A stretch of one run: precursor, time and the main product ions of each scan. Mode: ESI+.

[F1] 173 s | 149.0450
65.0391 26
73.0473 57
75.0267 21
91.0578 100
93.0375 50
115.9699 13
121.0286 74
121.0389 20
138.9859 13
149.0442 58

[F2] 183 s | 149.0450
65.0392 10
69.0316 11
73.0474 39
75.0269 33
76.9003 13
91.0580 100
93.0373 52
100.9650 10
115.9696 14
121.0286 23
134.1617 11
138.9862 14
149.0452 68

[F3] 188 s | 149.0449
65.0391 9
73.0473 35
75.0268 21
91.0578 100
93.0369 36
115.9704 15
121.0285 34
149.0451 47

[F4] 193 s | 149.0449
73.0474 34
75.0268 19
91.0579 100
93.0374 48
103.0283 9
115.9701 15
121.0285 40
149.0447 52

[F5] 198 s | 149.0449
57.9321 9
73.0473 40
75.0269 27
91.0579 100
93.0370 42
115.9708 15
121.0284 36
141.0537 12
149.0447 61

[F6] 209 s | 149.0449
73.0473 46
75.0267 30
91.0581 100
93.0375 68
115.9700 17
121.0286 25
149.0447 67

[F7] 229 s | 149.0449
73.0473 44
75.0269 22
91.0578 100
93.0369 45
115.9699 11
121.0286 41
121.0386 13
133.0148 11
149.0446 63

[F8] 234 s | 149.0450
65.0389 15
73.0473 49
75.0267 33
91.0580 100
93.0369 49
115.9702 16
121.0292 29
121.0393 16
149.0447 76

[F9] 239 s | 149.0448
53.0545 9
65.0393 11
73.0473 44
75.0267 32
85.0663 9
90.8914 11
91.0578 100
93.0374 52
111.0433 11
121.0284 34
149.0445 46

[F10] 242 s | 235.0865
57.0705 4
179.1064 5
193.1944 2
218.1521 15
235.0865 100

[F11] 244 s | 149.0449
73.0474 49
75.0267 23
91.0579 100
93.0369 53
115.9699 18
121.0286 38
149.0448 51

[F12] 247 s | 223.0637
57.0706 11
91.0578 24
149.0233 100
223.0638 21

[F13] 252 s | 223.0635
57.0704 20
66.0296 4
73.0474 7
91.0577 10
149.0235 100
155.9862 6
207.0320 7
209.0104 10
223.0643 23

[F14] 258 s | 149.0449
65.0392 22
73.0474 45
75.0268 30
79.9208 11
90.0987 10
91.0579 100
93.0368 45
93.0694 12
121.0285 59
121.0382 18
149.0444 56

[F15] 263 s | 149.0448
57.0040 11
65.0393 15
73.0474 42
75.0133 12
75.0269 20
91.0579 100
93.0373 48
99.9252 10
109.9397 12
121.0287 48
121.0382 16
149.0450 46

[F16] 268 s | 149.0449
50.9379 11
65.0389 14
73.0473 64
75.0266 33
91.0580 100
93.0374 59
121.0284 43
121.0396 13
149.0446 69

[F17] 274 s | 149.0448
65.0396 26
73.0472 35
75.0268 22
89.0863 12
91.0578 100
93.0369 31
111.0446 12
121.0285 99
121.0387 29
149.0450 57

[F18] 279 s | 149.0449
56.9120 10
65.0391 20
73.0473 49
75.0266 29
91.0578 100
93.0370 43
113.1276 11
121.0285 53
121.0386 18
133.0146 12
149.0445 54

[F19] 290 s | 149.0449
73.0474 45
75.0267 31
91.0579 100
93.0372 62
121.0289 49
121.0390 12
149.0448 43

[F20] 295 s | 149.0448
65.0393 19
70.9672 13
73.0474 59
75.0269 36
91.0580 100
93.0368 52
121.0286 42
121.0390 15
149.0452 53

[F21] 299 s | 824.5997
70.0660 3
74.0970 87
81.9842 2
219.1261 5
219.1523 13
302.1890 3
376.2135 3
376.2590 100
383.9230 3
449.3481 39
536.2933 2

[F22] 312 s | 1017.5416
192.0350 2
204.1005 2
285.1158 3
288.1563 2
303.3276 11
330.7432 2
380.2189 10
437.1932 100
437.2610 5
511.2804 5
585.3265 3
603.3401 27
725.1323 4

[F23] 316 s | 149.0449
65.0392 14
73.0473 58
75.0267 27
91.0580 100
91.0635 19
93.0370 50
121.0285 53
149.0452 44

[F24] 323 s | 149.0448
50.9016 9
65.0390 14
73.0473 44
75.0266 29
91.0578 100
93.0369 35
103.1096 12
105.0338 28
121.0287 48
149.0448 41

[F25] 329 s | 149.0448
65.0393 14
73.0474 29
75.0268 13
79.9801 12
91.0581 100
93.0370 35
121.0286 49
121.0386 15
149.0450 54

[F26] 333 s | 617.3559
146.8549 5
181.1035 4
213.0957 5
218.1163 21
223.2106 8
223.2335 8
235.9308 4
288.1571 31
380.2197 100
525.2934 39
535.3424 5
617.3562 85

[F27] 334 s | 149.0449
65.0395 33
73.0478 27
75.0268 16
91.0579 64
93.0375 38
104.9760 8
111.0445 9
121.0288 100
121.0399 23
149.0439 39

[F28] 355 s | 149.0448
65.0391 29
73.0473 34
75.0264 16
91.0577 55
93.0369 25
121.0288 100
121.0386 21
124.1430 13
140.1654 12
149.0446 50

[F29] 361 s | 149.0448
65.0391 30
73.0474 45
75.0269 22
91.0577 74
93.0371 33
121.0286 100
149.0448 74

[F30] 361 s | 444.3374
74.0969 3
78.9626 3
86.9321 3
137.9734 3
155.8017 3
157.0070 3
202.2411 3
303.3317 6
313.3417 3
382.8181 3
444.3377 100

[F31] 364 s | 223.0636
71.8839 32
73.0473 46
91.0579 66
129.8872 36
223.0638 100

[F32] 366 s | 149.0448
65.0391 23
73.0475 36
91.0581 100
93.0375 46
121.0287 70
149.0444 33

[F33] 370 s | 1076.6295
303.3348 7
320.2278 5
338.1850 11
383.2102 6
409.2238 10
468.9225 5
499.2174 9
612.3039 7
689.4243 8
725.3885 5
760.4633 7
832.4546 7
963.5355 8
1076.6277 100

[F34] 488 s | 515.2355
82.0934 3
124.9374 8
125.9141 3
198.9743 100
303.3166 9
423.1878 79
470.2401 4
515.2355 17

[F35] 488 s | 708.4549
81.0704 5
124.9379 34
142.9484 7
167.9796 60
176.9917 8
185.9908 21
224.1263 5
224.1498 12
287.1960 19
341.2685 14
401.2066 42
423.1885 22
466.2281 24
708.4554 100

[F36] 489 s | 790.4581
124.9377 15
142.9481 3
167.9798 36
176.9923 5
185.9908 14
301.2106 10
303.3342 9
401.2037 14
415.2195 6
423.1849 8
437.2017 5
466.2276 10
679.4254 9
722.4702 100

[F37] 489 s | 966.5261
124.9376 17
167.9801 27
303.3141 7
303.3463 10
315.2247 9
401.2035 17
423.1872 20
451.2184 13
466.2304 10
736.4854 100
778.5037 32
830.4901 7
862.5103 9
898.5239 24

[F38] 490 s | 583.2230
53.9011 6
64.0263 7
160.8134 6
198.9742 98
303.3320 8
423.1885 100
515.2371 56

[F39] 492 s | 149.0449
73.0473 61
75.0267 30
91.0578 100
93.0371 35
121.0285 58
149.0448 64

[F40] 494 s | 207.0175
84.9462 2
115.9644 100
116.9721 9
133.9748 53
142.9749 3
156.9905 5
165.1137 4
165.9908 3
184.0018 14

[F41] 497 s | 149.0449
53.0007 17
65.0389 27
73.0473 46
75.0265 22
91.0579 100
93.0368 45
121.0285 48
149.0447 54

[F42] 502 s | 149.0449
67.9355 11
73.0474 41
75.0266 32
90.0062 13
91.0581 100
93.0369 30
121.0289 29
121.0394 18
121.9664 18
149.0446 63

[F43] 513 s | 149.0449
65.0391 17
72.9378 22
73.0473 36
75.0267 39
91.0580 100
93.0371 55
97.9591 14
107.9061 22
113.9636 20
115.9698 36
121.0284 45
121.0386 13
143.9271 40
149.0448 60

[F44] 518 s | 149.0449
73.0472 49
75.0268 20
81.9018 14
91.0580 100
93.0367 42
107.9063 42
113.9640 22
115.9700 43
116.9670 14
121.0283 30
125.9166 31
131.9744 26
143.9274 18
149.0449 54

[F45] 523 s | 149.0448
73.0472 39
75.0268 26
79.9495 11
91.0580 100
93.0374 51
107.9060 35
115.9701 27
116.9664 20
121.0288 22
125.8753 10
138.9855 18
143.9272 30
143.9780 12
149.0445 64

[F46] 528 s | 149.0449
65.0393 10
73.0473 52
75.0266 27
91.0579 100
93.0373 50
107.9062 31
115.9704 26
116.9663 15
121.0289 24
121.0643 9
125.9167 14
138.9864 10
143.9270 18
149.0447 50

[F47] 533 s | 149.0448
73.0474 30
75.0267 22
91.0579 100
93.0376 48
107.9063 25
115.9702 28
116.9662 11
121.0283 29
125.9163 10
133.0147 11
143.9274 14
149.0450 54

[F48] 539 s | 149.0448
73.0474 48
75.0267 29
82.9700 10
91.0578 100
93.0372 49
107.9063 17
115.9704 29
116.9662 22
121.0285 37
133.0138 13
138.9864 13
143.9261 12
149.0444 69

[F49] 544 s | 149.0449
73.0475 50
75.0267 25
79.9491 9
91.0578 100
93.0372 47
107.9064 21
113.9637 9
115.9704 36
116.9664 15
121.0288 26
131.0320 12
136.1404 9
143.9275 12
149.0446 57

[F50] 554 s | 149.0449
51.0487 8
73.0473 45
75.0268 30
79.9492 8
91.0578 100
93.0373 43
107.9064 15
115.9699 25
116.9663 16
121.0284 26
124.8907 8
138.9861 16
149.0445 48

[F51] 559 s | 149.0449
73.0474 53
75.0267 35
91.0578 100
93.0375 45
107.9062 17
115.9701 33
116.9660 14
116.9988 10
121.0286 22
125.9174 10
131.0323 13
149.0453 50

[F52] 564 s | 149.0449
73.0474 55
75.0268 18
91.0579 100
93.0373 41
107.9071 13
115.9703 27
116.9667 16
121.0287 24
143.9269 15
149.0448 54

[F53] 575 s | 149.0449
58.8896 8
73.0473 65
75.0269 28
79.9495 10
91.0578 100
93.0373 55
115.9702 17
116.9666 13
121.0285 26
138.9862 10
143.9773 8
149.0447 62

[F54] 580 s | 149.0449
73.0476 46
75.0265 32
91.0579 100
93.0372 38
101.0477 9
107.9067 12
115.9702 23
116.9666 13
121.0290 21
149.0444 55

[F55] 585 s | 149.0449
73.0433 7
73.0474 42
75.0266 37
91.0580 100
93.0372 42
107.9061 11
115.9699 20
116.9668 9
121.0285 24
149.0448 51

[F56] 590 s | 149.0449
73.0476 34
75.0267 20
91.0579 100
93.0370 36
101.0911 8
101.9247 7
103.9906 8
115.9703 16
116.9665 13
121.0285 16
133.0150 10
140.1273 8
149.0448 46

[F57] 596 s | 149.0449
73.0475 39
75.0268 32
91.0579 100
93.0370 55
97.9595 9
115.9702 27
116.9663 14
121.0288 22
131.1238 7
138.9858 11
149.0445 57

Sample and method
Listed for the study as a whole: Botrytis cinerea, Bacillus subtilis
Mass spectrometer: Q Exactive HF
Run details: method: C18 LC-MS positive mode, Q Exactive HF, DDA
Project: Botrytis-Bacillus - Interaction
